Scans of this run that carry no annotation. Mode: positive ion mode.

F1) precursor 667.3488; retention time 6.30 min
104.9350:1%
105.9439:1%
109.0651:1%
111.0806:1%
123.0805:2%
137.0959:1%
184.8231:1%
221.1175:2%
275.1983:2%
279.1216:1%
333.1674:5%
347.2558:1%
397.1305:1%
550.6675:1%
567.3664:11%
568.3726:2%
569.3801:3%
585.3766:100%
586.3796:26%
603.3875:7%
604.3889:2%
631.3288:5%
632.3332:1%
649.3403:1%

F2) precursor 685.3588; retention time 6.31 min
275.1984:2%
279.1077:1%
297.1183:3%
315.1572:1%
333.1694:3%
347.2553:2%
351.1646:2%
549.3546:1%
567.3662:16%
568.3683:3%
569.3826:2%
585.3768:100%
586.3801:24%
603.3873:8%
604.3902:2%
631.3281:5%
632.3321:1%
649.3397:2%

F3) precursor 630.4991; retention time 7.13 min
109.0649:7%
109.1012:3%
111.0805:3%
113.0597:3%
121.1013:3%
123.0807:5%
135.1168:4%
161.1325:4%
163.1484:4%
167.1069:3%
205.1227:8%
219.2108:6%
221.1175:52%
222.1205:6%
223.1332:100%
224.1366:8%
235.1694:4%
235.2059:8%
253.2169:5%
277.1802:12%
293.1753:4%
295.1907:9%
303.1180:17%
304.1217:4%
495.3842:6%
513.3943:7%
531.4037:4%
559.3990:4%

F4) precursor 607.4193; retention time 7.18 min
101.0598:1%
111.0806:1%
113.0597:1%
123.0805:1%
275.1986:6%
276.2018:6%
277.2142:1%
281.1363:21%
282.1397:10%
283.1423:1%
299.1342:1%
300.1372:1%
347.2562:10%
348.2596:15%
349.2695:3%
350.2748:1%
353.1939:7%
354.1972:5%
355.2000:1%
571.3955:1%
588.3965:1%
589.4069:4%
590.4106:1%
607.4142:100%

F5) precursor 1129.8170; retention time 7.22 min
113.0960:4%
133.1015:4%
161.1329:4%
169.1587:4%
205.1226:14%
217.1954:8%
221.1171:5%
223.1332:100%
224.1363:7%
235.1697:4%
235.2059:24%
253.1801:3%
253.2164:20%
259.1694:3%
277.1800:24%
277.2163:5%
279.1588:5%
295.1904:10%
327.2683:5%
345.2794:9%
465.3741:3%
483.3836:4%
493.3681:6%
511.3789:6%
529.3867:10%
605.4017:15%
606.4064:4%
1048.5234:3%

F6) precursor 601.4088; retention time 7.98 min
101.0597:1%
109.0649:1%
109.1013:3%
111.0441:1%
111.0804:1%
113.0596:2%
119.0856:1%
121.1012:2%
123.0416:1%
123.0805:3%
133.0859:3%
135.1167:1%
139.1120:1%
205.1228:1%
209.0778:1%
223.1330:5%
235.1697:1%
235.2057:2%
237.1488:29%
238.1522:5%
267.1957:3%
275.1982:2%
295.1519:78%
296.1554:6%
329.2455:21%
330.2490:1%
349.1991:8%
601.4080:100%

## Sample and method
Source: Variovorax sp. YR750
Instrument: Q Exactive
Method: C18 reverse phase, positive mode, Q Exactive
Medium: R2A
Material: culture supernatant
Extract: methanol-water (1:1)
Strain: Variovorax sp. YR750
Study: Populus trees 153 microbial isolates
Tags: Populus tree, Plant-microbiome
